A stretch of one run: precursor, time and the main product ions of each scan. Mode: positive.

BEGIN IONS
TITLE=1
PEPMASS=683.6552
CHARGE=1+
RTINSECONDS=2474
227.0963 3
243.0590 12
257.1194 3
259.1370 6
271.1492 10
287.0880 13
315.1315 14
331.1660 20
347.1661 7
359.1900 4
375.1805 12
391.2029 11
419.2161 50
420.2195 6
435.2268 17
463.2479 11
557.3110 38
558.2933 5
597.3313 100
598.3680 24
611.3363 5
END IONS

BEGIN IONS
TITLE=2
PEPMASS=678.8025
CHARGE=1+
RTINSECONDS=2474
221.1231 4
235.1100 6
247.1519 8
255.1594 6
265.1670 5
291.2021 36
292.2256 8
299.1612 4
309.1455 8
317.2248 4
335.2370 11
343.2306 6
361.3215 4
447.2927 4
535.2639 3
573.4390 7
617.4357 9
661.4866 100
662.4617 15
END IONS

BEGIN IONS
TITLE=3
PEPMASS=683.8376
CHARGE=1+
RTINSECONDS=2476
215.0187 4
227.1161 5
229.0362 3
243.1221 16
257.1072 5
259.1227 7
271.1174 21
273.1359 5
287.1239 26
288.1133 3
301.1028 4
303.1763 7
315.1480 13
331.1266 26
347.2253 7
359.2394 4
375.1949 14
391.1905 9
419.2430 51
420.2742 11
435.2375 23
463.2623 9
557.3119 43
558.3237 11
597.3284 100
598.3323 32
612.3044 4
END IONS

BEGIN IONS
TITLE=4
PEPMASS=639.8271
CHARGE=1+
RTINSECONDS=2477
215.0587 5
227.0965 5
243.1295 10
257.1071 5
271.1153 16
287.1664 22
303.1660 5
315.1969 7
331.1838 10
347.1658 7
359.1962 4
375.2033 28
376.2045 7
391.1772 11
419.2529 14
513.2865 46
514.2377 7
553.3037 100
554.2935 26
567.2815 4
END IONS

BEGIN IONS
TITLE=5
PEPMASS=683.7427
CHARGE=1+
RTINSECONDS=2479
215.0759 4
227.1190 7
243.0837 12
257.1331 6
259.1212 5
271.1357 11
273.0992 6
287.0967 22
301.1567 5
303.1054 4
315.1183 7
331.1826 28
345.1662 7
347.1450 9
359.2440 3
391.1999 13
403.2552 5
419.1819 53
420.1971 8
435.1976 19
463.2501 14
557.3428 33
558.2341 9
597.3241 100
598.3322 28
611.3661 7
END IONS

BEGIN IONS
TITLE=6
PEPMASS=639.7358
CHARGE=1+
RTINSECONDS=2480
215.0586 6
227.1377 4
229.0685 3
243.0684 11
259.1456 4
271.1493 15
287.1332 21
303.0410 3
315.2212 5
331.1490 9
347.1829 7
375.2102 41
376.0166 4
391.1600 14
419.2266 12
513.2557 47
514.3486 5
553.3038 100
554.2876 23
567.3485 6
END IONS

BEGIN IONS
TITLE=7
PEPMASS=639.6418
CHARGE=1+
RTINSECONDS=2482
213.1253 5
215.0033 6
227.1107 5
229.1056 4
243.1080 10
257.0788 5
271.1047 18
287.1496 19
288.1235 5
303.1653 4
315.1297 6
331.1621 9
347.1849 6
375.2032 36
391.1622 15
419.1859 11
513.2773 68
514.2743 4
553.3004 100
554.3158 18
567.3453 4
END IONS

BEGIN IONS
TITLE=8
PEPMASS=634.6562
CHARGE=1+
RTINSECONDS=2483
247.1773 11
255.1205 6
279.1310 7
289.2771 5
291.2498 29
292.1458 3
299.1591 6
309.1819 5
317.2159 8
318.2081 4
335.2081 22
403.1519 4
485.3294 3
491.2992 9
529.4396 9
573.4499 11
617.4318 100
618.4093 14
END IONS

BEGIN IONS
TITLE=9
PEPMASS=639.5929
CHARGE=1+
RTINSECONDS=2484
215.0854 3
227.0896 6
243.1089 15
257.0957 5
259.0885 7
271.1348 22
287.1112 21
303.1525 4
315.1911 9
331.1834 13
347.1516 9
375.1968 41
391.1978 15
392.2108 4
419.2544 19
513.2832 67
514.2850 4
553.3169 100
554.2886 17
567.3546 4
END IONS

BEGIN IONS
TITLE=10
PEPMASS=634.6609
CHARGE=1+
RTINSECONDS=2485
221.0527 6
235.1350 6
247.1817 6
255.1697 4
291.2360 27
292.2228 3
299.1884 8
309.1729 3
315.1630 4
317.2116 3
335.2426 21
491.2871 10
529.4036 10
573.4115 8
617.4418 100
618.4286 11
END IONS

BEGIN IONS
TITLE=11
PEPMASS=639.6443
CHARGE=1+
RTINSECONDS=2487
213.0635 5
215.0448 6
227.1099 4
243.0767 19
257.1967 5
259.1042 4
271.1310 21
273.1166 4
287.0983 29
288.1177 3
303.1208 5
315.1921 11
331.1734 14
347.1601 13
359.1792 5
375.1739 52
376.2114 3
391.1888 15
419.2099 18
513.2778 51
514.2900 11
553.2910 100
554.2756 18
567.3212 7
END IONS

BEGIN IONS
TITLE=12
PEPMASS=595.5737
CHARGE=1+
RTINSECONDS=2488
215.0849 6
227.0738 5
229.0200 5
243.1255 14
259.0617 5
271.1313 15
287.1443 13
303.1476 5
315.1389 8
331.1612 32
347.1522 9
348.2419 3
375.1932 19
469.2444 78
470.2440 14
509.2684 100
510.2852 20
523.2813 9
END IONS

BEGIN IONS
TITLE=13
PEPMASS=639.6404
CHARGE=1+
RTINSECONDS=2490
213.0367 3
215.0421 5
227.0943 4
229.1293 3
243.1101 24
257.0539 5
259.1535 9
271.1117 26
273.0961 7
287.1169 26
288.2379 5
301.1671 5
303.1579 7
315.1809 10
331.1894 9
347.1954 9
359.2369 6
375.1639 50
376.1494 4
391.1890 10
419.2225 11
420.3116 4
513.2526 55
514.2854 7
539.3560 4
553.3028 100
554.2668 27
END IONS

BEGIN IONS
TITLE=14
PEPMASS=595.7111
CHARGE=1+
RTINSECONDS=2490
215.0584 9
243.0559 18
257.0749 3
259.0709 5
271.1423 16
287.1466 9
303.1668 4
315.1784 11
331.1783 27
332.2253 5
347.1723 11
375.2148 7
469.2248 68
470.2200 10
509.2759 100
510.2736 17
523.3176 7
END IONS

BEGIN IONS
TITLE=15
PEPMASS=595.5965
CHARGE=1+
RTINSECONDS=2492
215.0825 5
243.0952 25
259.0663 7
271.1326 14
273.1151 6
287.1221 14
315.2180 9
331.1604 33
347.1611 13
375.1948 3
469.2154 67
470.2390 7
509.2435 100
510.3021 10
523.3686 7
END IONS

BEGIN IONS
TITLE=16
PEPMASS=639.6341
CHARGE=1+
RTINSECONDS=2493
213.1706 4
215.0523 9
227.1224 5
230.0582 4
243.0945 12
257.1059 11
259.0215 7
271.1642 30
273.1957 4
287.1450 44
303.1118 8
315.1379 17
331.2166 10
347.1700 11
359.1626 7
375.2008 78
376.1922 7
377.2008 4
391.2003 37
393.2004 5
419.1837 23
513.2902 67
514.2756 4
553.3010 100
554.3065 26
567.2098 5
581.4146 4
595.5070 4
END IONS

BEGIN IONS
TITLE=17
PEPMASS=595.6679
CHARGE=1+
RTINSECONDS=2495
213.0731 4
215.0355 4
227.1265 9
243.0908 24
257.1031 8
259.1068 9
271.0669 17
287.1575 17
303.0893 11
315.1655 11
331.1589 43
332.1264 5
347.1501 20
375.1821 24
469.2329 85
470.2220 9
509.2975 100
510.2755 14
END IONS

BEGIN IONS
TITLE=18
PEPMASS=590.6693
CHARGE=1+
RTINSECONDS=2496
221.0415 6
235.0614 5
247.2527 3
253.1379 3
255.1377 4
291.2454 34
292.2031 7
323.1378 4
335.2642 9
359.1435 4
447.2466 8
485.3202 4
529.3827 5
573.3865 100
574.3622 17
END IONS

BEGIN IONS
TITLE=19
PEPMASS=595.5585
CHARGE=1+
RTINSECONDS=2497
213.0656 3
215.0301 6
227.0910 7
243.0768 20
257.0604 4
259.0461 6
271.0826 11
273.1463 4
287.1392 20
303.1507 4
315.1715 10
331.1613 51
347.1337 9
361.1258 3
375.1633 14
469.2253 91
470.2373 12
509.2899 100
510.2676 29
523.2313 11
524.2264 3
END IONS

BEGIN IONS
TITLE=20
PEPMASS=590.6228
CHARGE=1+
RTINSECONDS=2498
247.2036 4
253.0713 3
255.1204 9
291.1825 36
292.2880 6
309.2182 3
317.1594 6
335.2137 10
336.2704 4
359.1868 5
379.1887 3
447.2682 7
485.3734 5
529.4182 3
573.4135 100
574.4347 16
END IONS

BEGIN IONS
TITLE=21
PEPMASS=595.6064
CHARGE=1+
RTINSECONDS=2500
213.0853 4
215.0278 9
227.0789 7
243.0677 25
257.0934 11
271.1410 25
273.0864 10
287.1124 24
303.1645 8
315.1653 8
331.1903 62
347.1335 19
375.2053 16
376.1433 3
405.2272 3
469.2430 87
470.2253 16
509.2665 100
510.2364 19
537.2697 3
END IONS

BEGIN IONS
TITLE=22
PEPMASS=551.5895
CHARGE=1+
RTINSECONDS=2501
200.0816 4
215.0623 10
229.0857 3
243.0928 8
271.1101 16
287.1322 36
288.1679 4
303.1117 15
331.1358 16
425.2372 100
426.2086 15
465.2575 93
466.2317 31
END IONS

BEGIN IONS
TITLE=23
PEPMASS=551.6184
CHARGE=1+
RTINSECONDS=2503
213.0588 7
215.0495 12
243.0664 9
259.0774 6
271.1300 16
287.1370 36
303.1592 13
331.1361 15
361.1411 4
425.2005 88
426.1972 16
426.9605 3
465.2166 100
466.2499 25
467.1941 4
END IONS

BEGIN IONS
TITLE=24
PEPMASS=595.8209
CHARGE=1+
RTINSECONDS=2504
215.0771 4
227.0214 8
243.0234 20
244.0441 7
257.1984 4
259.0847 3
271.1080 19
273.0439 4
287.1796 10
289.1484 4
303.0382 4
315.1888 7
331.1722 55
347.1281 21
349.1362 4
375.1580 6
376.1425 5
421.2047 3
469.2063 86
470.2335 12
509.2558 100
510.2236 25
511.2285 5
523.2900 5
525.3983 4
END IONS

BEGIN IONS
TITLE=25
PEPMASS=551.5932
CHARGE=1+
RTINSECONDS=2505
213.0908 5
214.9881 7
227.0641 5
243.0836 6
259.0574 6
271.1221 23
287.1263 28
288.0899 5
303.1404 11
305.0829 3
331.1492 16
332.1726 3
425.2060 85
426.1730 13
465.2314 100
466.2475 13
467.2586 5
479.1870 5
END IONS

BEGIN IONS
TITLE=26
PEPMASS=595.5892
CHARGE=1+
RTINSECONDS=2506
200.0509 5
215.0652 7
227.1059 6
243.0775 25
259.0305 6
271.1519 10
273.0378 8
287.0978 12
303.1022 7
315.1470 17
331.1299 47
332.1865 4
347.1570 27
375.1880 16
377.2321 6
469.2263 74
470.2242 13
509.2766 100
510.2984 15
END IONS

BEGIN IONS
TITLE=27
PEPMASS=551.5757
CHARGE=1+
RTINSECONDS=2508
200.1261 4
213.0766 3
215.0639 6
227.0670 9
243.0944 15
271.1693 24
287.1263 45
303.1359 10
319.1110 4
331.1720 14
363.1799 3
425.2017 100
426.2001 13
465.2228 86
466.2462 21
END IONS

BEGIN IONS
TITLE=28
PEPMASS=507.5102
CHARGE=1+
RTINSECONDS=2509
215.0459 5
243.0796 28
259.1347 9
287.1337 10
381.1364 100
382.1748 14
421.1797 45
422.1765 8
END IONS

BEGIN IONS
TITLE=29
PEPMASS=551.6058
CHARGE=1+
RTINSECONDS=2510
215.0654 6
227.0939 7
229.0306 4
243.0650 10
259.1082 5
271.1044 39
272.1001 8
287.1230 40
303.1083 11
304.1161 3
331.1599 9
332.1071 5
361.1480 6
425.2083 100
426.2432 18
465.2299 100
466.2473 9
479.2828 9
END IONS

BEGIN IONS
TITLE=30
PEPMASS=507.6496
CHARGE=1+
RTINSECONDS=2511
214.9435 9
227.0899 3
243.0882 21
259.0763 12
287.1346 4
381.1386 100
382.1707 20
421.2112 40
422.2327 8
END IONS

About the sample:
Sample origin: Salinispora
Mass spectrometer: amaZon X
Preparation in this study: Crude extracts of Salinispora cultures analysed by LC-MS/MS in positive mode on an amaZon X ion-trap instrument.
Method: positive mode, amaZon X ion trap
Material: crude extract of culture
Data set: Salinispora species from Brazil
